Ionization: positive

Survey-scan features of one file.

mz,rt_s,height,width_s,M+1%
702.537,828,1.3e1,4,-
153.957,828,5.1e0,7,-
178.990,829,8.1e0,5,-
149.994,829,6.1e0,5,-
100.015,829,2.3e1,9,-
101.013,829,1.3e1,10,-
158.970,829,1.2e1,4,-
115.966,830,2.5e1,4,-
101.513,830,1.4e1,6,-
137.973,830,1.2e1,11,-
102.127,830,7.1e0,6,-
186.990,831,3.1e1,4,-
747.586,831,1.0e1,4,-
130.969,831,5.1e0,4,-
186.984,832,2.8e1,4,-
284.916,832,2.2e1,7,-
114.016,832,1.1e1,4,-
115.971,833,2.8e1,9,-
144.988,833,1.4e1,4,-
552.565,833,6.1e0,5,-
140.995,834,3.6e1,5,-
117.963,834,1.7e1,6,-
101.512,834,1.0e1,3,-
243.889,834,4.6e1,10,-
125.972,834,9.5e0,5,-
146.983,834,9.1e0,10,-
145.963,835,2.5e1,11,-
110.020,836,2.5e1,6,-
452.403,836,1.0e1,4,-
112.520,837,3.9e1,60,-
201.012,837,7.1e0,3,-
125.991,837,6.1e0,3,-
165.993,837,2.3e1,11,-
100.963,837,1.2e1,6,-
114.019,837,1.1e1,7,-
141.960,838,4.3e1,2,-
100.015,838,2.3e1,13,-
186.988,838,3.9e1,3,-
101.507,838,1.0e1,2,-
619.437,839,7.1e0,4,-
101.015,840,1.1e1,8,-
112.976,840,9.1e0,4,-
417.251,840,7.1e0,5,-
100.971,840,7.1e0,4,-
224.991,840,6.1e0,3,-
117.968,841,1.3e1,4,-
142.995,842,1.8e1,6,-
149.029,842,5.1e0,4,-
115.970,842,3.0e1,4,-
570.464,842,1.5e1,9,-
790.564,842,9.1e0,4,-
144.981,843,1.7e1,4,-
138.980,843,1.3e1,8,-
101.512,843,1.2e1,7,-
795.542,843,9.1e0,8,-
140.958,843,1.1e1,5,-
245.888,844,2.4e1,8,-
223.993,844,4.5e1,9,-
145.959,844,2.2e1,10,-
114.020,844,1.5e1,6,-
568.590,844,8.1e0,5,-
540.570,844,6.1e0,5,-
186.984,845,3.0e1,6,-
117.967,845,1.0e1,3,-
101.013,845,1.2e1,15,-
125.975,845,9.1e0,5,-
484.272,846,9.1e0,4,-
291.610,846,8.1e0,6,-
215.892,846,6.1e0,4,-
201.013,846,5.1e0,4,-
178.991,846,1.1e1,3,-
102.132,846,1.0e1,7,-
113.520,846,7.1e0,3,-
137.972,847,1.4e1,6,-
256.918,847,1.1e1,5,-
703.545,847,9.1e0,5,-
182.968,847,4.4e1,3,-
101.074,847,2.1e1,12,-
715.188,847,1.0e1,6,-
243.889,848,4.7e1,4,-
202.998,848,5.1e0,4,-
790.583,848,1.2e1,5,-
149.025,848,7.3e0,5,-
270.106,849,3.9e1,7,-
685.127,849,6.1e0,4,-
100.016,849,1.6e1,4,-
140.471,849,5.1e0,7,-
113.021,850,3.5e1,4,-
115.970,850,2.1e1,3,-
185.993,850,1.1e1,7,-
223.994,850,3.6e1,5,-
541.194,850,2.2e1,12,-
270.601,850,1.0e1,5,-
476.443,850,6.1e0,6,-
241.892,851,2.3e1,8,-
466.433,851,1.1e1,5,-
576.545,851,8.9e0,5,-
578.207,851,8.1e0,6,-
658.511,851,1.1e1,4,-
648.645,851,6.1e0,3,-
141.966,852,3.9e1,7,-
536.183,852,1.1e1,4,-
478.442,852,7.9e0,6,-
110.970,852,7.3e0,5,-
178.995,852,6.6e0,6,-
702.554,852,1.1e1,3,-
685.146,852,9.1e0,3,-
271.099,853,2.0e1,5,-
313.281,853,1.9e1,2,-
449.258,853,1.3e1,9,-
114.022,853,1.2e1,3,-
304.978,853,7.1e0,6,-
101.076,853,2.1e1,7,-
113.970,853,1.9e1,4,-
384.207,853,1.4e1,5,-
578.197,854,1.3e1,7,-
142.957,854,5.7e0,7,-
702.524,855,1.0e1,3,-
728.500,855,1.0e1,3,-
183.963,855,1.0e1,6,-
580.220,855,6.5e0,5,-
537.176,855,6.1e0,3,-
103.960,855,5.2e0,4,-
531.408,855,4.1e1,4,-
290.618,855,1.5e1,5,-
100.013,856,1.9e1,7,-
733.456,856,1.6e1,3,-
156.994,856,1.2e1,5,-
270.100,856,4.0e1,5,-
223.994,856,3.1e1,4,-
115.966,856,2.6e1,5,-
101.509,856,1.2e1,5,-
468.487,856,7.1e0,3,-
621.615,856,7.1e0,3,-
311.264,857,4.8e1,12,21
599.415,857,2.4e1,3,-
616.423,857,2.2e1,4,-
165.995,857,1.8e1,7,-
617.422,857,2.0e1,4,-
115.969,858,2.7e1,12,-
241.889,858,2.6e1,4,-
101.074,858,2.4e1,3,-
467.279,858,1.7e1,7,-
113.971,858,1.7e1,3,-
593.591,858,7.1e0,4,-
100.959,858,6.1e0,6,-
466.270,858,4.3e1,8,-
138.980,858,1.6e1,6,-
153.991,858,5.5e0,6,-
541.205,859,3.4e1,8,-
137.969,859,1.5e1,9,-
187.983,859,5.8e0,3,-
448.267,859,3.4e1,4,-
449.280,859,1.5e1,7,-
256.918,859,1.1e1,4,-
270.602,859,1.0e1,7,-
352.325,859,8.1e0,3,-
505.254,860,2.9e1,4,-
540.193,860,1.7e1,4,-
145.959,861,2.3e1,4,-
100.017,861,2.1e1,11,-
154.970,861,1.4e1,5,-
101.511,861,1.3e1,3,-
114.016,861,1.0e1,4,-
185.987,861,7.5e0,3,-
338.351,861,1.1e1,7,-
550.538,861,6.9e0,3,-
178.998,861,6.6e0,6,-
100.964,861,6.1e0,4,-
101.011,862,1.1e1,5,-
270.099,862,3.1e1,2,-
312.283,862,1.0e1,6,-
543.197,863,1.3e1,10,-
538.545,863,1.1e1,10,-
147.964,863,8.1e0,4,-
483.273,863,1.1e1,4,-
408.369,863,9.1e0,4,-
314.279,864,1.8e1,4,-
125.966,864,1.2e1,3,-
485.295,864,2.2e1,4,-
648.645,864,1.1e1,10,-
516.465,864,6.1e0,6,-
302.983,865,2.1e1,9,-
578.564,865,1.3e1,5,-
245.885,865,2.5e1,6,-
449.271,865,1.6e1,7,-
156.989,865,1.2e1,5,-
526.431,865,1.2e1,5,-
531.380,865,7.8e0,4,-
102.511,865,6.7e0,4,-
544.193,865,5.5e0,3,-
311.266,866,3.1e1,4,-
241.888,866,2.9e1,3,-
284.924,866,2.5e1,5,-
284.917,867,2.8e1,8,-
100.967,867,1.0e1,4,-
245.889,867,2.6e1,7,-
485.288,867,2.0e1,5,-
113.971,867,1.4e1,2,-
539.200,868,4.4e1,20,-
